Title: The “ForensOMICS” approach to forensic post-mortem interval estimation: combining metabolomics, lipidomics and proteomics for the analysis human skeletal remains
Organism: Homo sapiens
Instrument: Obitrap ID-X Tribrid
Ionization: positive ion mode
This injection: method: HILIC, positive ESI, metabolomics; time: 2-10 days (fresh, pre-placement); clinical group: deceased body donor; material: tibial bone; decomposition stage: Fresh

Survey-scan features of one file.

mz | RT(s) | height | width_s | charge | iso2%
688.3006 | 539 | 1.3e5 | 4 | - | -
217.1040 | 539 | 1.2e5 | 9 | 1 | -
272.1707 | 539 | 1.2e5 | 2 | - | -
420.2212 | 539 | 1.1e5 | 2 | - | -
492.2529 | 539 | 1.0e5 | 3 | - | -
140.0677 | 539 | 1.0e5 | 5 | - | -
481.2607 | 539 | 9.7e4 | 5 | 1 | -
261.1300 | 539 | 9.2e4 | 9 | - | -
299.2180 | 539 | 8.6e4 | 3 | - | -
173.4617 | 539 | 8.6e4 | 3 | - | -
210.1205 | 539 | 8.5e4 | 2 | - | -
236.0996 | 539 | 8.3e4 | 3 | - | -
394.1690 | 539 | 8.1e4 | 3 | - | -
525.2864 | 539 | 7.9e4 | 8 | - | -
328.1967 | 539 | 7.4e4 | 6 | - | -
173.0778 | 539 | 7.0e4 | 8 | - | -
273.0948 | 539 | 7.0e4 | 4 | - | -
674.3573 | 539 | 6.7e4 | 3 | - | -
161.1027 | 539 | 6.5e4 | 4 | - | -
243.1442 | 539 | 6.2e4 | 3 | - | -
173.4595 | 540 | 1.3e5 | 5 | - | -
313.1972 | 541 | 2.4e5 | 4 | 1 | -
162.0496 | 541 | 1.9e5 | 4 | - | -
298.0240 | 541 | 1.4e5 | 3 | - | -
501.9862 | 542 | 8.8e4 | 4 | - | -
608.8747 | 542 | 8.5e4 | 5 | - | -
553.8523 | 542 | 8.3e4 | 4 | - | -
349.8912 | 543 | 7.9e4 | 6 | - | -
272.1596 | 543 | 7.8e4 | 4 | - | -
269.1712 | 543 | 7.7e4 | 4 | - | -
440.2492 | 543 | 7.5e4 | 4 | - | -
216.9220 | 543 | 1.1e5 | 6 | - | -
314.1336 | 543 | 6.5e4 | 9 | - | -
130.1585 | 544 | 2.4e5 | 4 | - | -
288.9210 | 544 | 1.3e5 | 7 | - | -
441.2081 | 544 | 6.3e4 | 5 | - | -
463.1902 | 544 | 1.4e5 | 5 | 1 | -
287.1816 | 544 | 9.6e4 | 4 | - | -
306.8936 | 544 | 6.3e4 | 6 | - | -
301.1860 | 545 | 1.2e5 | 5 | 1 | -
352.9772 | 545 | 8.9e4 | 4 | - | -
158.0919 | 545 | 7.3e4 | 4 | - | -
333.1522 | 545 | 1.0e5 | 5 | - | -
323.1679 | 546 | 3.3e5 | 6 | 1 | -
589.3054 | 546 | 8.5e4 | 7 | 1 | -
429.2446 | 546 | 6.5e4 | 6 | - | -
421.2163 | 547 | 1.9e5 | 6 | 1 | -
451.2265 | 547 | 1.6e5 | 5 | - | -
338.1789 | 547 | 7.0e4 | 9 | - | -
414.2337 | 547 | 6.5e4 | 5 | - | -
117.0734 | 548 | 3.3e5 | 2 | 1 | -
830.3743 | 548 | 1.1e5 | 3 | 1 | -
239.1106 | 548 | 8.5e4 | 4 | - | -
491.2576 | 548 | 8.5e4 | 5 | - | -
406.2053 | 548 | 7.0e4 | 5 | - | -
409.2162 | 548 | 6.1e4 | 3 | - | -
296.0083 | 548 | 1.3e5 | 7 | - | -
131.0810 | 548 | 9.6e4 | 8 | - | -
228.0211 | 548 | 7.3e4 | 6 | - | -
567.9578 | 548 | 6.5e4 | 2 | - | -
126.0544 | 549 | 3.0e5 | 13 | - | -
281.1575 | 549 | 9.6e4 | 5 | - | -
350.9615 | 549 | 8.6e4 | 7 | - | -
352.0319 | 549 | 8.1e4 | 5 | - | -
434.1240 | 549 | 7.2e4 | 4 | - | -
200.1386 | 549 | 6.4e4 | 4 | - | -
365.0665 | 549 | 7.6e4 | 4 | - | -
342.2124 | 549 | 6.4e4 | 5 | - | -
293.1573 | 550 | 2.1e5 | 4 | - | -
492.2530 | 550 | 2.1e5 | 5 | 1 | -
271.1755 | 550 | 1.8e5 | 5 | - | -
370.2079 | 550 | 1.6e5 | 5 | - | -
160.1075 | 550 | 1.1e5 | 5 | - | -
420.2208 | 550 | 1.1e5 | 6 | - | -
518.2681 | 550 | 1.0e5 | 5 | 1 | -
336.1631 | 550 | 1.0e5 | 5 | - | -
465.2422 | 550 | 7.4e4 | 6 | - | -
536.2785 | 550 | 6.8e4 | 6 | - | -
380.1899 | 550 | 1.3e5 | 5 | - | -
279.1329 | 550 | 1.2e5 | 7 | - | -
364.1947 | 550 | 1.1e5 | 3 | - | -
281.1000 | 550 | 8.7e4 | 3 | - | -
398.2389 | 550 | 7.2e4 | 7 | - | -
398.2869 | 550 | 7.0e4 | 5 | - | -
759.3362 | 550 | 6.8e4 | 4 | - | -
291.1418 | 550 | 6.2e4 | 6 | - | -
426.1975 | 551 | 2.1e5 | 5 | 1 | -
117.1381 | 551 | 1.9e5 | 13 | - | -
173.4598 | 551 | 1.1e5 | 5 | - | -
335.1680 | 552 | 1.0e5 | 6 | - | -
504.2526 | 552 | 1.2e5 | 5 | - | -
343.1967 | 552 | 1.2e5 | 6 | - | -
422.1638 | 552 | 8.7e4 | 4 | - | -
520.2838 | 552 | 7.0e4 | 5 | - | -
165.0539 | 553 | 7.6e4 | 4 | - | -
117.1380 | 554 | 1.5e5 | 2 | - | -
324.1631 | 554 | 2.2e5 | 5 | 1 | -
369.2126 | 554 | 2.0e5 | 6 | - | -
264.1309 | 554 | 2.0e5 | 5 | 1 | -
182.0804 | 554 | 1.6e5 | 5 | - | -
